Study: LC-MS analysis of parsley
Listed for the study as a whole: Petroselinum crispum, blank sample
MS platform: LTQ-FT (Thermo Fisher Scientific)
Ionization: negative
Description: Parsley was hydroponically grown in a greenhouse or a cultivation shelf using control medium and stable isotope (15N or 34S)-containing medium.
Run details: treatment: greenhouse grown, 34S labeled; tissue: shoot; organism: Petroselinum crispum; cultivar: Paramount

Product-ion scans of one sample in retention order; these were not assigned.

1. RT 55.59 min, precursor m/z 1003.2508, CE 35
M/Z:
316.3871; 367.1311; 439.3912; 569.7656; 605.4846; 617.2078; 693.6055; 730.3956; 733.5459; 787.5439; 859.4594; 914.4679; 915.2645; 917.1854; 922.1854; 955.2412; 959.1818; 984.3237
RelativeIntensity:
107; 133; 92; 234; 344; 159; 227; 144; 159; 127; 148; 235; 91; 125; 165; 196; 999; 465

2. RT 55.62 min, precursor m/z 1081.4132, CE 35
M/Z:
517.3535; 550.6307; 563.3794; 587.0851; 590.2542; 605.2778; 606.4753; 699.0154; 763.0521; 801.4517; 905.4551; 937.3091; 1019.3982; 1037.3772; 1039.5872; 1059.0046; 1062.7397; 1063.5537
RelativeIntensity:
130; 74; 176; 121; 104; 294; 229; 126; 92; 191; 539; 84; 165; 999; 224; 205; 154; 165

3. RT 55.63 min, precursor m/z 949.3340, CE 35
M/Z:
570.3444; 588.2638; 606.2413; 635.3720; 679.4461; 680.5605; 744.3658; 757.4892; 778.4327; 787.4142; 816.2618; 824.2723; 834.0977; 878.5620; 906.3751; 916.3090; 920.3221; 932.3927
RelativeIntensity:
44; 77; 137; 92; 45; 95; 277; 82; 39; 114; 308; 113; 71; 40; 999; 42; 52; 202

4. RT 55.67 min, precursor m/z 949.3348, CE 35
M/Z:
336.2617; 376.3030; 402.0106; 456.0895; 534.0961; 679.3389; 680.2000; 700.4656; 744.1754; 815.5919; 816.2109; 824.3364; 840.1959; 866.1891; 874.2874; 906.4296; 922.2656; 932.5345
RelativeIntensity:
50; 43; 62; 49; 44; 45; 132; 100; 169; 46; 252; 82; 38; 42; 41; 999; 41; 170

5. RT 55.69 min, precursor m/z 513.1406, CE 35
M/Z:
163.0907; 187.1440; 325.2198; 349.2239; 469.2407
RelativeIntensity:
644; 25; 66; 999; 664

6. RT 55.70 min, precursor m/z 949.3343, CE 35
M/Z:
469.1971; 534.3535; 587.2571; 617.3221; 680.3531; 700.2592; 744.2819; 746.1223; 795.2756; 814.9224; 815.5311; 816.2404; 824.2769; 866.7650; 888.4462; 905.4542; 906.4413; 932.2900
RelativeIntensity:
96; 65; 101; 145; 268; 66; 395; 69; 91; 67; 113; 304; 125; 119; 116; 67; 999; 169

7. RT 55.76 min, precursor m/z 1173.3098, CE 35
M/Z:
564.0613; 746.4995; 1087.4578
RelativeIntensity:
999; 223; 559

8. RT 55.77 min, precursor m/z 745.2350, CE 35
M/Z:
269.1130; 475.3344; 545.1934; 563.2159; 625.2543
RelativeIntensity:
385; 114; 999; 110; 23

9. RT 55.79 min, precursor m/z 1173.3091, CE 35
M/Z:
847.3772; 864.9159; 997.7007; 1040.4873; 1129.2633; 1155.3801
RelativeIntensity:
224; 243; 260; 403; 331; 999

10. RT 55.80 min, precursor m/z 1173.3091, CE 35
M/Z:
904.6899; 984.3496; 1011.5148; 1043.7820; 1086.2610; 1112.7627; 1130.1880; 1156.1812
RelativeIntensity:
337; 593; 382; 202; 172; 456; 999; 806

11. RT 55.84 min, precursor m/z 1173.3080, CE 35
M/Z:
609.5294; 680.5303; 721.5510; 840.4016; 881.4734; 1009.8695; 1086.9475; 1111.9048; 1129.3547
RelativeIntensity:
427; 945; 915; 623; 591; 999; 399; 318; 562

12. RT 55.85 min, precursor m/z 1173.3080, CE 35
M/Z:
365.2703; 540.6121; 921.3115; 1085.5714; 1129.9945; 1155.9854
RelativeIntensity:
126; 540; 175; 192; 999; 175

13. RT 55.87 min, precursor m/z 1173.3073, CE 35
M/Z:
628.1671; 879.9257; 900.3135; 901.6340; 1008.1001; 1044.0596; 1112.3949; 1129.2192; 1130.5868
RelativeIntensity:
281; 626; 778; 353; 600; 999; 359; 233; 306

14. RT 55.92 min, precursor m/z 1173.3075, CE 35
M/Z:
698.4105; 883.3459; 903.5404; 905.7148; 946.8176; 999.6001; 1011.4589; 1043.6708; 1045.1306; 1073.1187; 1097.3896
RelativeIntensity:
322; 721; 240; 238; 639; 280; 999; 848; 928; 797; 370

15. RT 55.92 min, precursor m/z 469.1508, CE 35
M/Z:
143.0157; 145.0764; 163.0727; 187.0531; 289.0932; 307.1814; 349.1749; 409.2331; 427.2137; 450.2260; 451.2537
RelativeIntensity:
26; 682; 319; 102; 29; 37; 999; 56; 45; 105; 32

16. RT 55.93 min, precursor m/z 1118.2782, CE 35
M/Z:
779.1788; 988.6561; 1057.1390; 1074.0820; 1076.6919
RelativeIntensity:
398; 435; 999; 511; 699

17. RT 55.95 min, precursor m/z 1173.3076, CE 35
M/Z:
563.5309; 599.3760; 676.7767; 727.1327; 794.0350; 848.5631; 1086.6689; 1089.5416; 1125.3591; 1131.5179
RelativeIntensity:
534; 789; 617; 662; 999; 408; 751; 746; 365; 581

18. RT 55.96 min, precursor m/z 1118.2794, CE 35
M/Z:
349.3042; 461.2954; 540.6680; 578.2759; 635.2512; 780.6081; 793.1609; 925.7440; 942.3219; 1013.2205; 1073.3528; 1075.4583; 1081.4199
RelativeIntensity:
712; 999; 718; 483; 516; 509; 275; 301; 764; 248; 431; 352; 483

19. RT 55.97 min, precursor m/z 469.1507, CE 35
M/Z:
143.0674; 145.0714; 162.9976; 187.1102; 289.2082; 307.2048; 325.2116; 349.2009; 409.2219; 427.2304; 451.2914
RelativeIntensity:
20; 531; 369; 137; 24; 25; 30; 999; 43; 39; 25

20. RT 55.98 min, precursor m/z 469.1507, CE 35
M/Z:
143.0147; 145.0592; 163.0555; 187.1026; 289.0245; 325.2286; 349.1127; 409.2198; 427.2570
RelativeIntensity:
31; 566; 373; 193; 33; 30; 999; 90; 25

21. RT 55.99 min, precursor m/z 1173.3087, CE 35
M/Z:
563.1761; 661.1347; 781.4818; 1012.6086; 1129.6384; 1131.5004
RelativeIntensity:
999; 257; 516; 798; 716; 582

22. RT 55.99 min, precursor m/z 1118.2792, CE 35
M/Z:
559.2241; 766.7322; 800.2565; 847.0873; 882.1394; 893.4115; 993.7933; 1044.7708; 1073.1479; 1085.2927; 1085.9344; 1099.9849
RelativeIntensity:
147; 198; 183; 377; 362; 310; 482; 258; 221; 107; 360; 999

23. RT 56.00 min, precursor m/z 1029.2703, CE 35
M/Z:
316.1975; 712.2898; 985.1292
RelativeIntensity:
353; 274; 999

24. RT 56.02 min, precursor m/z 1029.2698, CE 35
M/Z:
419.2498; 451.1757; 563.0491; 623.0809; 695.2033; 853.3711; 867.5782; 949.2703; 985.2308; 1011.9285
RelativeIntensity:
33; 72; 56; 52; 152; 102; 68; 52; 999; 95

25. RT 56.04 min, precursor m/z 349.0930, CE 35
M/Z:
116.9902; 119.0356; 120.9837; 144.9452; 162.9988; 187.0692; 289.1620; 307.2199; 330.9004
RelativeIntensity:
70; 102; 33; 999; 451; 44; 43; 60; 24

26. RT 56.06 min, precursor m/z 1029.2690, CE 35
M/Z:
352.3340; 655.3303; 865.4159; 883.1992; 932.6113; 969.3773; 985.0874; 1010.5466
RelativeIntensity:
120; 87; 127; 78; 128; 152; 999; 184

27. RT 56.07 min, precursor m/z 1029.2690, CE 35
M/Z:
686.3575; 884.3556; 886.8617; 969.1138; 982.9172; 986.1577; 986.9211; 1012.3904
RelativeIntensity:
21; 29; 23; 20; 22; 999; 79; 45

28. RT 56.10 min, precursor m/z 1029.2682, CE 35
M/Z:
618.0739; 721.8929; 821.9015; 929.0917; 944.2799; 984.9697; 986.1323; 1012.4534
RelativeIntensity:
27; 21; 66; 22; 21; 26; 999; 32

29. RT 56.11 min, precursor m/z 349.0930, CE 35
M/Z:
117.0338; 119.0914; 120.9936; 144.9553; 161.0789; 162.9570; 187.0892; 203.1379; 289.1940; 307.1837; 331.2493
RelativeIntensity:
68; 111; 34; 999; 28; 409; 60; 20; 44; 38; 28

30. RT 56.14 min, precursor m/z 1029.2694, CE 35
M/Z:
509.1660; 610.9030; 663.8693; 743.3101; 750.3796; 934.4624; 940.3645; 942.5896; 943.7454; 944.5596; 985.3563; 986.2185; 987.4946; 1012.3657
RelativeIntensity:
60; 26; 23; 31; 58; 27; 24; 20; 35; 33; 40; 999; 169; 87

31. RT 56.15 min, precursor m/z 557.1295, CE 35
M/Z:
163.0838; 349.2564; 469.1965; 471.1190; 513.0496
RelativeIntensity:
20; 46; 27; 57; 999

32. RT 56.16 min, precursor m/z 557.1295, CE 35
M/Z:
349.1588; 471.1196; 513.0765
RelativeIntensity:
27; 39; 999

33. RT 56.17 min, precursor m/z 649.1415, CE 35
M/Z:
272.2198; 313.0320; 487.3294; 547.1240; 563.2017; 587.2135; 588.1231; 589.3408; 603.5219; 605.2005; 607.2304; 627.3146; 630.3074; 631.2321
RelativeIntensity:
43; 24; 95; 21; 39; 23; 24; 31; 37; 999; 27; 43; 47; 63

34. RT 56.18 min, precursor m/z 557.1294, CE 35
M/Z:
349.2418; 471.2264; 513.0749
RelativeIntensity:
29; 37; 999

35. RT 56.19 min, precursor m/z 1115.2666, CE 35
M/Z:
721.2539; 728.2501; 845.6218; 883.2225; 939.3341; 995.7677; 1096.5900
RelativeIntensity:
459; 671; 714; 999; 680; 482; 413

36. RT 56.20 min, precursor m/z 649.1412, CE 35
M/Z:
272.1239; 417.1900; 487.3179; 547.1274; 563.2108; 587.2261; 588.2929; 604.6407; 605.3074; 606.2283; 626.3136; 630.3094; 631.1833
RelativeIntensity:
36; 23; 125; 28; 53; 27; 27; 130; 999; 27; 26; 89; 32

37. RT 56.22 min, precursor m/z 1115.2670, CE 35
M/Z:
472.5054; 563.3260; 721.1820; 743.3569; 758.3938; 767.0676; 832.1195; 845.4418; 939.4149; 1011.4053; 1070.8044; 1096.5587
RelativeIntensity:
313; 538; 710; 284; 338; 543; 608; 288; 999; 438; 860; 363

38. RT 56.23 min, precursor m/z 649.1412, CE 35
M/Z:
272.2557; 313.0419; 487.2343; 560.2033; 563.0528; 587.4449; 588.3923; 589.3604; 604.5870; 605.2194; 630.3007; 631.3521
RelativeIntensity:
28; 35; 95; 21; 48; 23; 31; 23; 133; 999; 57; 52

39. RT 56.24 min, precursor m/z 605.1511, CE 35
M/Z:
269.0418; 311.2161; 443.1793; 455.2024; 473.1207; 545.2733; 563.2225
RelativeIntensity:
999; 38; 55; 30; 320; 386; 697

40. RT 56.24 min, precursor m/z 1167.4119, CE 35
M/Z:
677.4320; 1007.1465; 1021.3503; 1023.3000; 1037.4019; 1079.3267; 1104.6011; 1105.3257; 1123.1338; 1130.8706; 1137.3658; 1149.4966
RelativeIntensity:
21; 22; 36; 42; 25; 999; 20; 38; 40; 54; 23; 30

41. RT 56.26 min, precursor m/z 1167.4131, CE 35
M/Z:
992.7557; 1006.2994; 1007.1404; 1023.1807; 1079.4023; 1122.9758; 1149.3069
RelativeIntensity:
60; 23; 50; 48; 999; 70; 62

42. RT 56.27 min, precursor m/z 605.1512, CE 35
M/Z:
269.1432; 311.0901; 443.2631; 455.1359; 473.1917; 545.2684; 563.2731
RelativeIntensity:
999; 50; 49; 28; 331; 354; 737

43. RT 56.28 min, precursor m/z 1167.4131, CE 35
M/Z:
587.7367; 605.4153; 741.6031; 848.7787; 966.0601; 1008.0132; 1038.3206; 1072.6335; 1079.5115; 1080.3600; 1082.0298; 1124.1353; 1150.1913
RelativeIntensity:
31; 43; 31; 45; 46; 32; 36; 22; 170; 999; 39; 127; 43

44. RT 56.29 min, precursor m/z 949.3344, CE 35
M/Z:
269.0486; 313.0524; 589.3817; 591.1387; 685.1415; 742.9892; 773.2619; 809.2637; 815.3123; 834.4836; 847.1276; 863.3591; 865.1380; 903.3904; 905.2700; 911.0219; 930.4130; 931.3967
RelativeIntensity:
159; 205; 256; 154; 153; 247; 130; 364; 190; 139; 196; 145; 163; 174; 999; 199; 123; 437

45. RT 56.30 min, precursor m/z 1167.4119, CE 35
M/Z:
1007.0526; 1078.8191; 1079.4419; 1121.2185; 1122.4720; 1136.6046; 1148.2756
RelativeIntensity:
22; 83; 999; 25; 25; 29; 25

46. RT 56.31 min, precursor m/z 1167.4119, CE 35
M/Z:
604.9541; 878.2650; 917.9930; 975.3571; 992.3876; 1007.9229; 1079.6604; 1080.4465; 1120.0728; 1123.7585; 1136.6536; 1149.8679
RelativeIntensity:
22; 40; 22; 26; 67; 24; 114; 999; 36; 72; 23; 67

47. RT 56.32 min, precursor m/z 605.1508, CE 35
M/Z:
269.1443; 311.1794; 443.1676; 455.2747; 473.1772; 545.1437; 563.1223
RelativeIntensity:
999; 44; 48; 25; 370; 370; 740

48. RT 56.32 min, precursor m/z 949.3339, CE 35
M/Z:
353.6953; 581.0385; 605.4324; 606.2562; 639.4348; 715.5491; 733.4398; 743.6727; 761.4020; 803.3261; 815.8613; 853.0921; 863.3027; 887.3514; 889.6758; 905.4880; 907.4897; 913.3124
RelativeIntensity:
473; 214; 397; 214; 362; 231; 306; 288; 999; 345; 911; 214; 361; 800; 177; 970; 214; 349

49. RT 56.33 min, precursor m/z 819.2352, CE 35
M/Z:
269.1389; 418.3218; 445.6702; 464.2178; 539.6010; 545.2436; 563.2092; 587.1245; 638.9922; 642.7502; 733.5294; 735.6883; 756.9954; 775.3128; 781.8290; 787.3115; 789.3340; 801.1934
RelativeIntensity:
76; 57; 89; 57; 111; 592; 239; 96; 75; 63; 99; 45; 56; 999; 67; 50; 60; 460

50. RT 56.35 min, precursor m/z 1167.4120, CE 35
M/Z:
605.6685; 606.6788; 794.3441; 1079.8965; 1080.5004; 1082.0900; 1123.1592; 1124.3778; 1138.1802; 1150.2961
RelativeIntensity:
24; 34; 21; 611; 999; 46; 26; 60; 34; 37

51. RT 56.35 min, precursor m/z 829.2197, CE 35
M/Z:
563.2170; 583.2670; 587.4940; 605.3532; 612.9562; 651.7977; 652.4709; 653.5449; 706.2200; 741.7877; 768.4070; 784.7161; 785.3724; 799.5745; 810.5978; 811.5582
RelativeIntensity:
27; 71; 48; 42; 21; 64; 248; 347; 235; 30; 45; 188; 999; 30; 21; 37

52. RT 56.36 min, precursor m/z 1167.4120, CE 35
M/Z:
472.8876; 591.2588; 605.1931; 649.3726; 727.0544; 852.4327; 898.9949; 993.6891; 1005.3889; 1023.2244; 1039.2815; 1066.9341; 1079.4275; 1081.2773; 1122.9016; 1125.2001; 1139.1543; 1151.4055
RelativeIntensity:
27; 24; 22; 149; 25; 66; 36; 62; 67; 27; 41; 24; 63; 999; 43; 175; 43; 93

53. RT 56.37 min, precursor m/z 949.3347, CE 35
M/Z:
527.1522; 549.1507; 563.1418; 587.1334; 598.0673; 631.5477; 773.3303; 787.7179; 813.4831; 833.2470; 853.4496; 863.0604; 887.2314; 905.3360; 907.3138; 914.5308; 931.4292; 932.9302
RelativeIntensity:
147; 618; 169; 153; 209; 137; 250; 293; 312; 217; 223; 162; 116; 991; 138; 129; 999; 295

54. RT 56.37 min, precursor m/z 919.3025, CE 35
M/Z:
339.3314; 374.7818; 401.1638; 485.2333; 544.9433; 609.1331; 648.2250; 649.2719; 699.1725; 715.2548; 743.2675; 757.2603; 785.2001; 793.3528; 835.2032; 875.3089; 889.3945; 901.0978
RelativeIntensity:
38; 72; 128; 47; 40; 39; 58; 401; 50; 36; 516; 94; 999; 205; 120; 699; 198; 50

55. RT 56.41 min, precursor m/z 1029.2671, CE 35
M/Z:
852.6414; 985.1371; 1010.4558; 1011.3956
RelativeIntensity:
32; 999; 21; 32

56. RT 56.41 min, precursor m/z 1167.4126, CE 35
M/Z:
363.2088; 415.1655; 463.2271; 646.6727; 826.7454; 974.4103; 995.2832; 1007.5269; 1039.5952; 1040.3846; 1079.7599; 1081.3038; 1083.6284; 1125.2942; 1137.0588; 1137.7941; 1149.6562; 1151.3462
RelativeIntensity:
38; 67; 94; 28; 52; 71; 204; 85; 160; 80; 161; 999; 51; 364; 65; 100; 67; 77

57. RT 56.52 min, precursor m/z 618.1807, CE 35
M/Z:
308.1404; 309.3318; 351.2604; 427.2255; 428.2184; 429.2333; 430.2158; 453.2211; 454.1705; 470.2329; 471.1846; 472.1559; 473.2064; 474.2564; 512.1594; 515.2900; 516.2295; 556.0941
RelativeIntensity:
81; 91; 64; 102; 215; 121; 252; 82; 135; 263; 359; 999; 395; 770; 157; 93; 251; 335

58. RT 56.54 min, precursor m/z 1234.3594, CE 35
M/Z:
528.0865; 669.9871; 687.0897; 781.2126; 1007.4620; 1008.5425; 1019.5959; 1058.6846; 1089.6456; 1132.3132; 1189.4873; 1215.4021
RelativeIntensity:
130; 119; 243; 243; 387; 119; 131; 219; 157; 999; 523; 277

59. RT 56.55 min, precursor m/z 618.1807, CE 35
M/Z:
308.1813; 309.1466; 427.3649; 428.1370; 429.2226; 430.2599; 454.2822; 469.1659; 470.2427; 471.1829; 472.1303; 473.2067; 474.2645; 510.3870; 512.1848; 515.3912; 516.2662; 556.1657
RelativeIntensity:
83; 120; 142; 213; 191; 190; 123; 65; 212; 477; 999; 423; 723; 75; 190; 122; 188; 223

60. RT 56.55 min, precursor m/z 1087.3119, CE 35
M/Z:
455.4962; 523.5300; 533.0901; 549.4387; 569.5542; 711.3408; 731.3121; 735.0219; 757.1524; 775.6673; 793.8597; 905.3881; 923.6128; 925.3563; 926.0455; 943.4429; 1043.2974; 1068.9272
RelativeIntensity:
122; 52; 51; 75; 40; 24; 55; 32; 24; 88; 39; 47; 53; 999; 40; 28; 24; 26
